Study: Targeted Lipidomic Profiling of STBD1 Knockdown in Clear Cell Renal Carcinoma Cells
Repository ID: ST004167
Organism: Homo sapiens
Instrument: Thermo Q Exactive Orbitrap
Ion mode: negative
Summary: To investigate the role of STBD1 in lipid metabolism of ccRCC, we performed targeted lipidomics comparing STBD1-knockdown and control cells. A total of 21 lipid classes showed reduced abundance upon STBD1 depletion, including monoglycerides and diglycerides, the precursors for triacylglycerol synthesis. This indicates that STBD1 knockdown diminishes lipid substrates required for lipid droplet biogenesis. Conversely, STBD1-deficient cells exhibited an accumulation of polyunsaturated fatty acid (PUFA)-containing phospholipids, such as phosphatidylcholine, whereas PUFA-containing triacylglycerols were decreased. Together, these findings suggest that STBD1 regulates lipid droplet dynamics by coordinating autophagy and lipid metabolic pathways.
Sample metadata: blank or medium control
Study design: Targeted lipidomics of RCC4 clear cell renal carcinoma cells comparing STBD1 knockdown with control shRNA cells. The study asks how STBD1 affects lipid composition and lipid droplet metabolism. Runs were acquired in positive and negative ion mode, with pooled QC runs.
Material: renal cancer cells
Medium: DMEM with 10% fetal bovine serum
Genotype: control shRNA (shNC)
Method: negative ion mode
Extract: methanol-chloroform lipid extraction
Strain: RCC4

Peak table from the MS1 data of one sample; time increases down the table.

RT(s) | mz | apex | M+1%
333 | 508.877 | 5.5e4 | -
333 | 507.876 | 5.1e4 | -
333 | 572.853 | 4.7e4 | -
333 | 430.928 | 4.2e4 | -
333 | 600.854 | 4.1e4 | -
333 | 526.850 | 3.9e4 | -
333 | 375.878 | 3.2e4 | -
333 | 294.953 | 3.2e4 | -
333 | 501.862 | 3.0e4 | -
333 | 376.904 | 2.8e4 | -
333 | 384.885 | 2.8e4 | -
333 | 714.844 | 2.7e4 | -
333 | 204.940 | 2.7e4 | -
333 | 339.233 | 2.6e4 | -
333 | 240.928 | 2.5e4 | -
333 | 333.939 | 2.4e4 | -
333 | 512.879 | 2.4e4 | -
333 | 300.902 | 2.3e4 | -
333 | 537.901 | 2.3e4 | -
333 | 668.841 | 2.2e4 | -
333 | 335.891 | 2.2e4 | -
333 | 316.897 | 2.0e4 | -
333 | 452.873 | 2.0e4 | -
333 | 506.862 | 1.8e4 | -
333 | 454.850 | 1.8e4 | -
333 | 495.846 | 1.8e4 | -
333 | 225.149 | 1.7e4 | -
333 | 289.886 | 1.6e4 | -
333 | 704.814 | 1.6e4 | -
333 | 489.278 | 1.5e4 | -
333 | 404.882 | 1.5e4 | -
333 | 231.917 | 1.4e4 | -
333 | 267.848 | 1.3e4 | -
333 | 431.260 | 1.3e4 | -
333 | 634.890 | 1.3e4 | -
333 | 724.806 | 1.3e4 | -
333 | 309.208 | 1.3e4 | -
333 | 303.145 | 1.2e4 | -
333 | 579.841 | 1.2e4 | -
333 | 288.936 | 1.2e4 | -
333 | 643.851 | 1.2e4 | -
333 | 901.544 | 1.1e4 | -
333 | 352.912 | 1.1e4 | -
335 | 310.931 | 1.1e5 | -
335 | 458.145 | 1.1e5 | -
335 | 381.195 | 9.9e4 | 23
335 | 439.889 | 9.0e4 | -
335 | 510.882 | 8.8e4 | -
335 | 455.146 | 8.7e4 | 26
335 | 442.895 | 8.6e4 | -
335 | 374.907 | 8.1e4 | -
335 | 460.146 | 7.7e4 | -
335 | 650.868 | 7.5e4 | -
335 | 463.147 | 7.4e4 | -
335 | 578.870 | 7.3e4 | -
335 | 265.148 | 7.3e4 | -
335 | 371.901 | 6.9e4 | -
335 | 418.158 | 6.8e4 | 34
335 | 399.185 | 6.8e4 | 36
335 | 304.914 | 6.4e4 | -
335 | 239.903 | 6.1e4 | -
335 | 236.105 | 6.0e4 | -
335 | 362.941 | 5.9e4 | -
335 | 328.904 | 5.9e4 | -
335 | 394.891 | 5.6e4 | -
335 | 532.866 | 5.5e4 | -
335 | 231.932 | 5.2e4 | -
335 | 468.897 | 4.8e4 | -
335 | 576.864 | 4.8e4 | -
335 | 254.926 | 4.8e4 | -
335 | 229.874 | 4.8e4 | -
335 | 436.877 | 4.6e4 | -
335 | 221.154 | 4.6e4 | -
335 | 443.866 | 4.6e4 | -
335 | 322.914 | 4.2e4 | -
335 | 382.182 | 3.9e4 | -
335 | 367.265 | 3.8e4 | -
335 | 791.488 | 3.7e4 | 48
335 | 239.949 | 3.6e4 | -
335 | 225.897 | 3.6e4 | -
335 | 433.875 | 3.6e4 | -
335 | 636.827 | 3.5e4 | -
335 | 390.902 | 3.4e4 | -
335 | 445.150 | 3.4e4 | -
335 | 386.862 | 3.3e4 | -
335 | 462.879 | 3.1e4 | -
335 | 330.899 | 3.1e4 | -
335 | 372.902 | 3.0e4 | -
335 | 504.117 | 3.0e4 | -
335 | 388.859 | 3.0e4 | -
335 | 402.885 | 3.0e4 | -
335 | 498.915 | 2.9e4 | -
335 | 458.890 | 2.9e4 | -
335 | 536.884 | 2.7e4 | -
335 | 590.825 | 2.7e4 | -
335 | 563.834 | 2.7e4 | -
335 | 792.861 | 2.7e4 | -
335 | 594.838 | 2.7e4 | -
335 | 427.858 | 2.7e4 | -
335 | 326.221 | 2.6e4 | -
